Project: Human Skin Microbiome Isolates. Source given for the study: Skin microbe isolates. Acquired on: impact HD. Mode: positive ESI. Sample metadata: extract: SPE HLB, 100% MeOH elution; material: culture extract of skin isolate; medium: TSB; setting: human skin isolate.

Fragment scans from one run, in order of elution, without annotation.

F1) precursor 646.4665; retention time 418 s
-----
646.4660=100
534.3392=8
535.3433=3
194.9840=2
517.3105=1
422.2040=1
453.3900=1
404.1976=1
545.4491=1
-----

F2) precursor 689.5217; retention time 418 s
-----
369.2564=100
686.4396=77
145.0261=76
355.2383=66
211.1884=41
387.2674=37
127.0133=37
687.4458=30
109.0003=28
84.9973=28
137.1079=28
109.0738=26
370.2603=26
194.9841=25
-----

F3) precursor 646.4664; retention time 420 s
-----
646.4659=100
534.3379=9
535.3397=3
194.9837=2
536.3516=1
523.4711=1
517.3151=1
518.3134=1
422.2144=1
643.4980=1
423.2131=1
644.4313=1
95.0590=1
405.1848=1
-----

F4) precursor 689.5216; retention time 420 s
-----
686.4403=100
369.2548=90
145.0261=78
355.2402=70
211.1891=44
127.0136=41
687.4429=35
370.2599=35
137.1085=35
387.2660=31
109.0005=31
373.2479=27
84.9970=27
123.0911=26
-----

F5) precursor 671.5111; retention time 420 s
-----
283.2507=100
311.2841=96
369.2546=51
355.2379=43
285.2301=43
299.2478=42
668.6176=33
284.2542=24
312.2875=23
109.0012=19
356.2418=19
669.6227=17
286.2355=14
95.0557=13
-----

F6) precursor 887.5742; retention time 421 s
-----
887.5746=100
885.5562=1
194.9833=1
388.2665=1
-----

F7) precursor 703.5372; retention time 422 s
-----
194.9843=100
369.2548=76
127.0133=22
387.2666=22
299.2474=22
145.0264=18
370.2584=18
509.4531=14
109.0015=14
207.1925=14
137.1084=13
225.2043=13
95.0565=12
123.0910=11
-----

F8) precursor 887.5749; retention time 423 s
-----
887.5745=100
194.9833=1
523.4701=1
-----

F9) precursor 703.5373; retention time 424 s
-----
369.2554=100
145.0265=46
194.9843=32
387.2676=30
299.2470=28
127.0138=25
370.2593=25
207.1925=20
225.2052=20
109.0008=20
137.1084=18
95.0561=16
111.0898=15
151.1256=14
-----

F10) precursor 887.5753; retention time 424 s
-----
887.5751=100
-----

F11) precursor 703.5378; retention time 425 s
-----
369.2558=100
145.0264=43
387.2666=30
127.0139=26
299.2473=25
225.2045=24
370.2578=20
207.1934=20
137.1080=19
109.0007=18
194.9843=17
123.0909=17
95.0560=16
109.0738=15
-----

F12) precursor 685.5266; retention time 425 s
-----
369.2554=100
299.2465=97
370.2595=25
300.2498=20
109.0007=17
327.2432=16
127.0138=14
109.0734=13
123.0913=12
500.1974=11
137.1081=11
207.1937=11
95.0565=10
510.4569=10
-----

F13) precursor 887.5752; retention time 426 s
-----
887.5749=100
-----

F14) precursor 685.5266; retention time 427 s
-----
369.2557=100
299.2466=89
370.2592=27
109.0010=23
300.2501=20
327.2424=17
109.0731=13
95.0565=13
137.1084=11
207.1929=11
127.0131=11
225.2063=11
123.0902=10
183.0453=8
-----

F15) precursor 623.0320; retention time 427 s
-----
623.0324=100
540.0039=90
477.9855=33
558.0154=30
475.9897=21
393.9635=20
455.9821=16
415.9663=13
413.9698=11
331.9438=10
541.0059=9
351.9516=8
457.9780=6
289.9326=5
-----

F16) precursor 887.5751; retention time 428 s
-----
887.5747=100
-----

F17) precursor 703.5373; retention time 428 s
-----
369.2555=100
145.0261=51
387.2669=35
299.2463=26
127.0136=25
370.2593=24
225.2054=24
207.1932=19
137.1087=18
111.0892=18
109.0007=17
123.0910=16
95.0559=15
84.9975=15
-----

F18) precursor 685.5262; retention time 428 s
-----
369.2554=100
299.2466=96
370.2591=30
109.0013=20
300.2502=16
327.2448=15
127.0134=13
207.1925=12
95.0560=11
183.0457=11
109.0731=11
123.0903=9
137.1086=9
225.2052=9
-----

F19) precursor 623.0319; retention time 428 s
-----
540.0042=100
623.0317=91
477.9858=32
558.0150=31
393.9636=19
475.9908=19
455.9829=16
413.9715=14
415.9652=10
331.9432=10
541.0070=8
289.9311=7
351.9518=6
353.9475=4
-----

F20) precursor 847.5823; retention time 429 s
-----
299.2467=100
369.2561=75
300.2503=21
370.2596=15
127.0138=14
183.0454=13
327.2434=11
109.0002=11
201.0568=10
387.2665=9
297.2313=8
225.2057=8
407.2739=7
111.0889=6
-----

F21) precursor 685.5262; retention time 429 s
-----
369.2557=100
299.2462=91
109.0011=22
370.2580=21
300.2503=20
327.2430=15
95.0561=15
127.0132=12
109.0741=12
225.2048=12
137.1083=11
123.0907=11
183.0457=11
207.1933=9
-----

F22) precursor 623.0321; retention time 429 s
-----
623.0312=100
540.0044=92
477.9856=35
558.0153=30
475.9900=19
455.9827=19
393.9633=17
413.9710=13
331.9437=11
415.9664=11
541.0051=9
351.9518=7
289.9309=6
457.9794=4
-----

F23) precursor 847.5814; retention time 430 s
-----
299.2469=100
369.2552=77
300.2496=19
370.2597=18
127.0136=14
183.0462=14
327.2438=11
109.0013=10
297.2332=9
207.1931=8
111.0904=8
407.2736=8
109.0735=7
225.2038=7
-----

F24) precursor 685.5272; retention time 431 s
-----
369.2562=100
299.2468=85
370.2577=23
327.2428=18
109.0008=18
137.1082=15
300.2519=14
123.0911=13
183.0456=11
127.0136=10
95.0558=10
97.0722=10
201.0578=9
111.0897=9
-----

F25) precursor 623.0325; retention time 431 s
-----
623.0320=100
540.0041=94
477.9858=36
558.0145=30
475.9896=21
393.9634=20
455.9838=18
413.9712=13
415.9680=12
331.9442=10
541.0080=9
457.9786=7
289.9324=7
351.9512=7
-----

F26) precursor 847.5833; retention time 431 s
-----
299.2469=100
369.2550=68
300.2503=17
183.0456=14
370.2589=12
327.2447=12
127.0135=12
109.0005=10
297.2313=10
201.0572=7
407.2742=7
207.1926=6
84.9974=6
111.0895=6
-----

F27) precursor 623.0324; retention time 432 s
-----
540.0040=100
623.0316=96
477.9854=34
558.0146=34
393.9634=23
475.9903=21
455.9831=20
415.9659=14
413.9706=13
331.9444=12
351.9505=9
541.0046=8
457.9784=7
353.9487=6
-----

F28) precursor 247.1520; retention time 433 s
-----
124.0611=100
148.0651=20
165.0919=11
120.0546=9
107.0319=8
125.0661=6
154.0519=6
-----

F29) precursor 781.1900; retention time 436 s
-----
781.1905=100
357.0586=15
356.0613=14
355.0615=13
299.0499=10
285.0000=7
359.0229=7
361.0181=7
373.0893=5
360.0202=5
301.0475=5
224.0488=4
223.0478=4
371.0906=4
-----

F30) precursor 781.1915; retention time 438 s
-----
781.1902=100
356.0604=16
355.0613=16
357.0613=15
299.0525=11
223.0480=7
373.0882=6
359.0203=6
300.0511=5
360.0205=5
361.0187=5
284.9977=4
372.0929=4
286.9967=4
-----

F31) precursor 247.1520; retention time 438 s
-----
124.0610=100
148.0641=21
165.0903=11
120.0541=10
107.0325=8
125.0619=6
154.0536=6
149.0672=4
83.0291=4
-----

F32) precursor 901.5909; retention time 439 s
-----
901.5892=100
194.9876=1
-----

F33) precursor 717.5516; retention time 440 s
-----
194.9839=100
369.2560=53
145.0262=31
387.2679=20
225.2055=15
127.0132=14
523.4674=12
123.0904=10
370.2559=10
207.1920=10
109.0004=10
313.2635=9
109.0741=9
95.0568=9
-----

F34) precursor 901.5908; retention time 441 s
-----
901.5901=100
194.9839=1
537.4803=1
369.2553=1
731.4814=1
-----

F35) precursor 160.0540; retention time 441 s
-----
130.0408=100
160.0530=51
132.0557=40
115.0276=38
143.0493=35
131.0463=19
117.0299=17
116.0220=6
89.0073=6
142.0399=6
118.0383=5
144.0459=5
158.0372=4
129.0201=4
-----

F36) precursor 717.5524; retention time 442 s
-----
194.9839=100
369.2557=32
523.4693=20
145.0263=19
370.2575=13
127.0137=12
524.4712=11
207.1921=9
109.0011=9
95.0555=9
123.0909=8
387.2654=8
137.1074=7
109.0728=7
-----

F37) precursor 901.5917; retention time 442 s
-----
901.5910=100
194.9846=1
-----

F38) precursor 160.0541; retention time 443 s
-----
130.0399=100
160.0545=34
132.0566=26
115.0265=23
143.0498=23
117.0305=17
142.0407=9
131.0445=8
105.0413=5
144.0492=5
116.0337=4
118.0380=4
-----

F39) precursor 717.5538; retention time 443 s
-----
194.9838=100
369.2542=44
145.0258=29
387.2669=16
127.0134=15
523.4702=14
370.2599=13
109.0743=11
207.1922=11
111.0890=11
123.0910=11
109.0004=11
225.2043=10
95.0565=10
-----

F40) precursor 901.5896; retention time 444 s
-----
901.5912=100
194.9837=1
731.4858=1
739.5013=1
739.4537=1
-----

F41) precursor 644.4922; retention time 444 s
-----
344.2171=100
312.2425=81
160.0207=76
122.0007=51
345.2193=28
313.2452=20
384.2477=17
299.2458=16
178.0331=15
179.0182=13
420.2745=12
196.0464=9
242.2343=9
385.2503=9
-----

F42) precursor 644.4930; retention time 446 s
-----
344.2166=100
312.2423=98
160.0209=75
122.0009=71
299.2466=26
345.2206=24
313.2459=23
179.0167=19
196.0442=18
242.2322=18
178.0327=18
114.0098=9
384.2515=8
523.4700=8
-----

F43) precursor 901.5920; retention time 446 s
-----
901.5896=100
739.4988=5
194.9856=3
725.5225=2
761.4834=2
731.4988=1
725.4256=1
763.4757=1
732.4999=1
899.5794=1
740.5240=1
-----

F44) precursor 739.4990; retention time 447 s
-----
739.4990=100
497.2692=24
498.2773=7
198.9551=7
563.4619=5
469.2715=2
565.5126=2
737.3356=2
198.9995=2
685.4398=2
499.2707=1
190.8829=1
299.2354=1
321.2264=1
-----

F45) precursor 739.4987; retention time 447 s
-----
739.4984=100
497.2702=29
198.9567=9
498.2711=8
563.4644=7
564.4622=3
194.9855=3
469.2693=3
216.9670=2
123.0910=2
565.5123=2
299.2458=2
737.4194=2
475.2343=2
-----

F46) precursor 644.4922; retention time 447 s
-----
344.2175=100
312.2422=96
160.0212=90
122.0014=71
196.0459=32
345.2204=26
313.2451=20
299.2468=17
384.2479=16
242.2332=15
119.9844=14
179.0162=14
178.0328=12
523.4678=11
-----

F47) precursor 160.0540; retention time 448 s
-----
130.0405=100
143.0490=45
160.0541=38
132.0549=29
115.0284=23
117.0313=16
142.0399=8
131.0452=5
118.0374=3
91.0260=3
-----

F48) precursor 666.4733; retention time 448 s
-----
666.4736=100
495.2633=19
283.2520=16
311.2824=15
551.3264=13
439.1996=11
442.2596=11
496.2657=9
552.3297=7
607.3906=6
284.2562=4
663.4598=4
443.2592=3
397.2280=3
-----

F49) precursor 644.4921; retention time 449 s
-----
344.2150=100
160.0204=87
312.2433=78
122.0010=47
299.2476=25
242.2309=24
345.2199=19
196.0462=18
179.0161=18
523.4752=15
313.2470=14
384.2490=14
161.0234=12
545.4494=12
-----

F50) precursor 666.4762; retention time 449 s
-----
666.4731=100
311.2837=28
283.2502=25
442.2560=19
495.2627=18
551.3234=13
607.3940=9
439.1965=8
334.2248=7
496.2636=7
608.3923=7
440.1962=7
664.4628=6
443.2594=6
-----

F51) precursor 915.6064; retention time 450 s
-----
915.6057=100
194.9865=1
645.3445=1
753.5610=1
753.4662=1
-----

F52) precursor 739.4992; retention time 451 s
-----
739.5008=100
198.9558=24
497.2691=17
498.2695=5
194.9843=5
736.5093=5
497.2207=4
563.4664=4
565.5065=4
551.4999=4
287.1786=4
737.3514=3
737.4952=3
216.9681=3
-----

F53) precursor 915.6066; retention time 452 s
-----
915.6063=100
194.9860=1
645.3434=1
673.3810=1
913.5764=1
-----

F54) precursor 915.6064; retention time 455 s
-----
915.6057=100
855.2081=2
645.3467=2
856.2254=2
753.4725=2
739.4543=1
751.4562=1
194.9817=1
-----

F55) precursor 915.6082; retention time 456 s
-----
915.6066=100
739.4473=1
64.9440=1
283.2507=1
-----

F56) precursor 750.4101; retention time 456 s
-----
709.3819=100
711.3828=51
710.3880=43
712.3852=20
579.4560=8
198.9556=7
580.4619=4
713.3885=3
194.9834=3
-----

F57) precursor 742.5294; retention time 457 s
-----
283.2510=100
742.5244=58
194.9846=55
739.4543=47
311.2841=42
255.2191=39
198.9555=38
340.3123=38
312.2811=21
740.4595=19
284.2566=17
683.3909=11
618.5446=11
216.9671=11
-----

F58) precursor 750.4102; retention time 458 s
-----
709.3818=100
711.3816=58
710.3861=52
712.3818=22
579.4556=5
198.9553=5
-----

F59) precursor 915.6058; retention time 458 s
-----
915.6101=100
855.2108=5
857.2030=4
856.2083=4
579.4701=3
-----

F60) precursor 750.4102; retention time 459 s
-----
709.3821=100
711.3838=57
710.3835=46
712.3829=20
198.9557=5
579.4570=4
-----
